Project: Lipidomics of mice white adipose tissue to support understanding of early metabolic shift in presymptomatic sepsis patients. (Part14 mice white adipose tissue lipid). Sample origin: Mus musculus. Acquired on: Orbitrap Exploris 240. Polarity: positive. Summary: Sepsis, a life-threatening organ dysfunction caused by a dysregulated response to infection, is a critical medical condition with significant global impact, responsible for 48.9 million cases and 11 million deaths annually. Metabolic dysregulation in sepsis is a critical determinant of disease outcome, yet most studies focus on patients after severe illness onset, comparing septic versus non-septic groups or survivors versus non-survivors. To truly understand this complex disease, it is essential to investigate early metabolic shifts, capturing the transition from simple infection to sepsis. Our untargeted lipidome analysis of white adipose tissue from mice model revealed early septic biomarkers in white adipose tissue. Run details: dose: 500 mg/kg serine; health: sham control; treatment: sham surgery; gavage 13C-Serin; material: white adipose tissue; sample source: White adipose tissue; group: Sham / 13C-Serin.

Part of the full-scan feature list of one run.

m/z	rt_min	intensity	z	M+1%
821.278	9.61	1.7e7	1	55
1152.366	9.61	8.0e6	1	34
610.185	9.64	1.7e7	1	55
628.494	9.65	2.4e7	1	51
782.566	9.69	3.9e7	-	-
538.519	9.80	1.7e7	1	38
520.509	9.81	1.2e7	1	41
560.502	9.81	7.7e6	1	39
790.559	9.84	1.2e7	1	50
810.600	9.86	2.4e8	1	52
832.582	9.86	7.8e6	1	57
786.601	9.87	4.2e8	1	50
792.554	9.87	3.9e7	1	52
808.583	9.87	1.3e7	1	51
834.220	9.91	1.2e7	1	76
894.186	9.92	2.8e7	1	89
836.617	9.97	1.0e7	1	53
750.544	10.16	8.7e6	1	49
985.237	10.24	9.8e6	1	85
984.237	10.24	9.7e6	-	-
794.606	10.25	1.0e7	-	-
786.601	10.29	1.2e8	1	49
718.538	10.36	6.9e7	1	48
812.616	10.36	8.7e6	1	49
1044.203	10.36	7.6e6	1	96
625.423	10.46	8.1e6	1	41
609.449	10.47	1.2e7	1	40
675.439	10.47	8.7e6	1	46
654.509	10.48	3.7e7	1	45
604.494	10.48	3.2e7	1	45
659.465	10.48	1.1e7	1	41
774.253	10.49	2.1e7	1	72
834.220	10.52	5.5e7	1	82
718.574	10.56	1.9e7	1	49
1026.320	10.57	3.5e7	1	97
998.289	10.60	4.6e8	1	94
1054.351	10.60	1.8e7	1	102
614.514	10.61	1.3e7	1	44
768.554	10.63	9.7e7	1	51
774.601	10.64	6.4e7	1	52
202.078	10.64	9.2e6	-	-
736.543	10.65	2.0e8	1	54
663.454	10.65	1.1e8	1	46
680.480	10.65	8.1e7	1	47
722.528	10.65	1.4e7	1	47
744.553	10.66	2.3e7	1	51
764.574	10.66	9.4e6	1	57
685.436	10.67	8.6e6	1	46
708.512	10.69	2.9e7	1	52
594.509	10.81	1.1e7	1	39
744.590	10.89	3.8e7	1	48
786.601	10.90	2.3e7	1	48
639.496	11.01	7.4e6	1	41
720.590	11.02	1.2e7	1	45
634.541	11.03	2.5e7	1	41
774.601	11.08	5.1e7	1	50
744.553	11.08	9.6e6	1	46
812.616	11.09	8.3e6	1	54
752.559	11.13	2.9e7	1	49
642.509	11.13	1.0e7	1	45
630.509	11.16	2.3e7	1	41
630.509	11.42	4.0e7	1	43
635.465	11.42	1.2e7	1	46
651.439	11.42	8.9e6	1	41
834.220	11.52	1.7e7	1	81
702.543	11.87	3.4e7	1	46
752.559	12.09	1.1e7	1	47
618.509	12.11	7.9e6	1	42
608.525	12.23	2.7e7	1	41
613.480	12.23	1.3e7	1	43
636.556	12.24	1.0e7	1	43
664.588	12.24	9.3e6	1	47
762.601	12.30	1.1e7	-	-
684.203	12.36	1.2e7	1	67
702.567	12.55	8.3e6	1	48
892.298	12.65	7.3e7	1	83
811.669	12.70	7.3e6	1	54
788.616	12.72	2.7e8	1	48
810.598	12.73	9.5e6	1	53
684.556	12.84	1.5e7	1	46
677.454	12.85	2.0e7	1	46
661.480	12.86	2.5e7	1	49
656.525	12.87	7.9e7	1	45
984.237	13.09	1.7e7	1	92
610.541	13.17	4.4e7	1	45
682.541	13.17	3.3e7	1	48
634.541	13.17	2.3e7	1	41
615.496	13.17	1.7e7	1	39
594.510	13.17	1.1e7	1	40
720.614	13.17	8.9e6	1	48
664.551	13.18	2.9e7	1	48
774.253	13.18	1.9e7	1	69
669.507	13.18	7.4e6	1	46
667.177	13.18	7.3e6	1	54
690.567	13.19	9.4e6	1	51
1100.337	13.20	2.0e7	1	100
512.504	13.20	9.2e6	1	34
1072.308	13.21	9.6e8	1	102
1129.371	13.21	6.5e7	1	92
1128.370	13.21	5.6e7	-	-
202.078	13.21	2.1e7	1	10
1114.351	13.21	1.6e7	1	89
568.566	13.21	9.1e6	1	45
1073.156	13.21	7.3e6	1	87
495.477	13.22	1.2e7	1	34
620.525	13.23	2.8e7	1	45
984.236	13.23	2.1e7	1	94
840.648	13.23	1.3e7	1	56
1040.301	13.23	1.2e7	1	91
746.569	13.25	7.6e7	1	50
848.272	13.25	3.8e7	1	82
641.512	13.25	3.1e7	1	41
657.483	13.25	9.3e6	1	48
636.556	13.27	9.9e7	1	44
652.551	13.28	1.0e7	1	48
632.525	13.31	2.7e8	1	44
403.284	13.31	2.8e7	1	25
653.454	13.31	1.7e7	1	46
660.555	13.31	1.2e7	1	46
637.480	13.32	4.2e7	1	43
674.572	13.32	8.0e6	1	47
642.546	13.34	3.1e7	1	45
536.613	13.34	8.4e6	1	42
596.525	13.35	3.3e7	1	41
670.541	13.35	1.1e7	1	53
601.480	13.35	8.3e6	1	39
684.556	13.36	7.3e6	1	45
652.551	13.37	1.7e7	1	45
678.603	13.37	1.7e7	1	46
708.614	13.37	8.7e6	1	50
622.541	13.38	7.6e7	1	42
627.496	13.38	1.8e7	1	43
367.321	13.38	7.3e6	1	27
658.541	13.39	4.3e7	1	45
1100.267	13.39	8.5e6	1	104
664.588	13.39	7.3e6	1	43
663.496	13.39	7.1e6	1	48
716.583	13.41	2.2e7	1	48
1044.204	13.41	1.4e7	1	96
650.572	13.41	8.0e6	1	47
829.680	13.42	4.9e7	1	54
802.632	13.42	1.7e7	1	46
826.632	13.43	1.8e7	1	54
467.446	13.44	4.8e7	1	32
608.525	13.44	3.0e7	1	42
613.481	13.44	7.3e6	1	43
780.590	13.44	7.2e6	1	50
702.567	13.45	3.3e7	1	48
758.629	13.45	8.6e6	1	57
707.522	13.45	8.1e6	1	47
670.541	13.47	3.0e7	1	47
644.562	13.47	1.9e7	1	45
627.535	13.47	8.1e6	1	47
786.308	13.50	8.9e6	1	67
984.237	13.51	4.7e7	1	90
1040.299	13.51	2.0e7	1	96
652.551	13.51	1.2e7	1	42
639.496	13.53	1.7e7	1	44
690.603	13.53	7.7e6	1	44
582.509	13.53	7.5e6	1	42
634.541	13.54	1.0e8	1	43
662.572	13.54	8.7e6	1	39
704.582	13.55	3.7e8	1	48
760.645	13.55	6.4e7	1	54
732.614	13.55	2.6e7	1	48
725.512	13.55	2.3e7	1	51
746.630	13.55	2.0e7	1	49
720.614	13.55	1.3e7	1	47
618.546	13.55	7.9e6	1	43
709.538	13.56	6.7e7	1	49
924.270	13.56	3.8e7	1	86
658.541	13.56	3.4e7	1	50
678.567	13.57	1.7e7	1	43
646.541	13.57	1.1e7	1	44
966.317	13.59	2.8e8	1	92
727.584	13.59	1.0e7	-	-
1022.380	13.59	8.3e6	1	95
1137.253	13.59	7.6e6	-	-
983.258	13.60	2.0e7	-	-
982.257	13.60	1.9e7	-	-
1135.253	13.60	1.0e7	-	-
660.555	13.61	1.4e7	1	51
728.583	13.62	1.9e7	1	43
610.541	13.62	1.8e7	1	38
1168.256	13.62	7.1e6	1	94
1146.327	13.63	8.5e8	1	110
1202.389	13.63	6.7e7	1	117
202.078	13.63	1.7e7	1	10
1174.357	13.63	1.7e7	1	117
1188.367	13.63	1.4e7	1	103
1148.192	13.63	8.1e6	-	-
1148.158	13.63	7.5e6	1	62
813.684	13.64	8.9e7	1	53
835.666	13.64	7.2e6	1	49
720.614	13.65	2.6e7	1	53
644.597	13.65	1.0e7	1	49
684.590	13.65	7.8e6	1	42
725.569	13.65	7.1e6	1	39
787.667	13.66	3.9e7	1	44
662.608	13.66	2.2e7	1	49
776.676	13.66	1.1e7	1	51
924.270	13.66	1.0e7	1	90
790.632	13.66	9.1e6	1	52
646.541	13.68	2.4e7	1	44
758.222	13.68	2.1e7	1	73
1136.253	13.68	1.0e7	-	-
716.583	13.68	9.4e6	-	-
1134.254	13.68	9.1e6	-	-
523.508	13.68	8.8e6	1	40
603.535	13.68	7.9e6	1	40
778.691	13.69	1.7e7	1	49
727.584	13.69	8.5e6	-	-
636.556	13.70	1.6e8	1	44
722.629	13.70	6.2e7	1	47
692.619	13.70	3.1e7	1	54
641.512	13.70	2.0e7	1	46
381.336	13.70	1.5e7	1	27
664.587	13.70	1.1e7	1	44
678.603	13.70	9.5e6	1	49
654.546	13.70	7.2e6	1	50
666.567	13.71	2.1e8	1	45
671.522	13.71	2.8e7	1	43
687.496	13.71	1.1e7	1	42
517.461	13.71	1.1e7	1	41
708.614	13.71	1.1e7	1	43
730.598	13.72	2.5e8	1	50
786.661	13.72	3.7e7	-	-
735.553	13.72	3.6e7	-	-
736.544	13.72	2.2e7	-	-
751.527	13.72	1.4e7	1	51
694.597	13.72	1.2e7	1	49
758.629	13.73	1.6e7	1	54
772.646	13.73	1.1e7	1	56
584.525	13.73	7.7e6	1	52
842.663	13.74	2.3e7	1	43
816.648	13.74	1.3e7	1	50
612.556	13.75	2.1e7	1	40
922.291	13.76	3.2e7	1	89
716.583	13.76	1.1e7	1	50
662.572	13.76	1.0e7	1	47
704.583	13.76	7.7e6	1	49
724.557	13.77	8.4e6	1	26
925.271	13.80	2.6e7	1	86
684.556	13.81	2.2e8	1	48
689.512	13.81	2.9e7	1	48
638.572	13.81	2.3e7	1	42
705.486	13.81	1.2e7	1	50
712.587	13.81	9.1e6	1	45
427.284	13.81	9.0e6	1	33
718.598	13.85	1.3e8	1	51
723.554	13.85	2.6e7	1	51
774.661	13.85	2.0e7	1	51
746.629	13.85	1.4e7	1	47
734.630	13.85	9.9e6	1	51
739.527	13.85	9.9e6	1	49
710.572	13.85	7.7e6	1	45
622.541	13.86	8.8e7	1	43
1236.178	13.86	2.0e7	1	101
627.496	13.86	1.5e7	1	44
1176.210	13.86	1.4e7	1	110
748.645	13.86	1.3e7	1	52
1292.239	13.86	1.3e7	1	120
1232.273	13.86	8.1e6	1	114
1074.287	13.86	8.1e6	1	107
648.556	13.86	7.6e6	1	45
692.583	13.87	7.6e7	1	48
650.609	13.87	1.3e7	1	46
632.598	13.87	7.2e6	1	47
697.538	13.88	1.7e7	1	44
1026.193	13.89	1.7e7	1	96
664.588	13.89	8.5e6	1	45
680.583	13.92	5.9e7	1	46
736.644	13.92	1.4e7	1	48
685.537	13.92	1.4e7	1	45
1220.346	13.95	5.4e8	1	116
1276.408	13.95	5.6e7	1	119
202.078	13.95	1.1e7	1	13
1262.382	13.95	9.8e6	1	113
737.546	13.95	9.4e6	-	-
1074.287	13.95	7.9e6	-	-
1248.374	13.96	1.4e7	1	105
686.572	13.98	2.0e7	1	49
1040.336	13.99	1.7e8	1	100
665.512	13.99	2.2e7	1	45
1097.400	13.99	1.3e7	1	87
1096.399	13.99	1.1e7	-	-
681.486	13.99	1.0e7	1	43
801.685	13.99	9.4e6	1	54
650.572	13.99	7.2e6	1	58
660.556	14.00	1.2e8	1	48
680.583	14.00	5.9e7	1	46
685.538	14.00	1.2e7	1	36
403.284	14.00	8.8e6	1	25
624.556	14.01	8.0e7	1	43
629.512	14.01	1.8e7	1	44
369.336	14.01	9.9e6	1	26
698.572	14.01	8.5e6	1	42
1056.277	14.01	8.1e6	1	92
519.477	14.01	7.8e6	1	36
666.603	14.01	7.5e6	1	44
680.619	14.02	1.8e7	1	53
652.588	14.02	8.6e6	1	43
860.326	14.02	8.3e6	1	84
610.541	14.03	1.2e7	1	45
730.598	14.04	1.2e8	1	48
1176.210	14.04	3.2e7	1	109
786.660	14.04	3.1e7	1	54
1232.273	14.04	1.5e7	1	111
772.645	14.04	1.1e7	1	55
758.629	14.04	1.1e7	1	55
735.553	14.06	2.5e7	-	-
751.527	14.06	9.2e6	1	51
1130.349	14.06	7.8e6	1	104
1074.287	14.07	9.3e6	1	97
676.588	14.07	7.1e6	1	49
706.598	14.09	9.9e6	1	49
641.512	14.10	2.8e7	1	43
636.556	14.11	9.8e7	1	44
663.454	14.11	9.8e6	1	51
737.570	14.12	1.3e8	1	50
1116.243	14.12	3.0e7	1	105
732.613	14.13	1.2e9	1	50
753.543	14.13	4.2e7	1	53
1452.149	14.13	1.6e7	1	109
202.078	14.13	1.2e7	1	10
788.676	14.14	1.5e8	1	57
996.309	14.14	2.0e7	1	89
664.624	14.15	1.0e8	1	47
646.613	14.15	4.9e7	1	51
760.645	14.15	4.6e7	1	52
774.661	14.15	4.1e7	1	54
737.712	14.16	8.0e6	1	47
662.572	14.17	2.0e7	1	47
686.606	14.17	1.7e7	1	50
1232.272	14.17	9.7e6	1	118
638.608	14.17	8.9e6	1	48
832.240	14.19	9.0e6	1	80
748.645	14.20	1.7e7	1	51
692.583	14.20	9.3e6	1	52
824.676	14.20	8.9e6	1	57
804.708	14.20	7.7e6	1	52
674.572	14.20	7.3e6	1	50
686.572	14.21	1.8e7	1	47
967.226	14.21	7.9e6	1	90
966.226	14.21	7.8e6	-	-
1294.365	14.23	3.5e8	1	126
1350.427	14.23	4.2e7	1	131
1336.399	14.23	7.8e6	1	108
744.614	14.24	8.2e6	1	55
643.527	14.25	2.4e7	1	45
638.572	14.26	1.1e8	1	43
694.634	14.26	3.2e7	1	54
815.700	14.26	2.7e7	1	53
383.352	14.26	1.4e7	1	23
680.619	14.26	1.1e7	1	43
666.603	14.26	1.1e7	1	47
519.477	14.26	1.1e7	1	38
694.598	14.27	2.5e8	1	46
699.553	14.27	3.9e7	1	50
750.661	14.28	5.2e7	1	49
722.629	14.28	2.2e7	1	50
736.645	14.28	2.1e7	1	49
715.527	14.28	1.6e7	1	47
844.679	14.28	1.0e7	1	52
828.692	14.28	8.8e6	1	50
758.629	14.29	4.5e7	1	54
614.572	14.29	2.3e7	1	43
619.527	14.29	1.3e7	1	44
579.535	14.29	1.2e7	1	40
814.692	14.29	9.2e6	-	-
763.585	14.29	7.9e6	1	54
802.692	14.31	1.5e7	1	51
746.629	14.32	7.8e7	1	53
751.585	14.32	1.8e7	1	48
1114.355	14.33	1.4e8	1	104
1170.417	14.33	1.6e7	1	110
768.628	14.33	9.6e6	1	63
784.645	14.35	9.3e6	1	58
666.639	14.38	1.5e7	1	48
648.629	14.40	1.1e7	1	49
688.588	14.41	1.7e7	1	48
678.640	14.41	1.7e7	1	48
660.629	14.41	7.5e6	1	47
812.699	14.43	9.3e6	1	49
720.614	14.44	2.8e7	1	50
772.645	14.44	1.0e7	1	51
725.569	14.44	7.8e6	1	44
708.614	14.45	2.9e7	1	47
652.588	14.45	1.1e7	1	42
713.569	14.46	7.5e6	1	49
1368.384	14.47	2.2e8	1	129
1424.446	14.47	3.4e7	1	136
1070.328	14.48	9.2e6	1	102
678.604	14.49	1.6e7	1	44
648.606	14.52	1.5e7	1	54
798.661	14.54	1.0e7	1	61
758.630	14.57	8.4e6	1	49
704.619	14.59	7.3e6	1	51
1188.373	14.61	7.3e7	1	114
1244.436	14.61	9.4e6	1	110
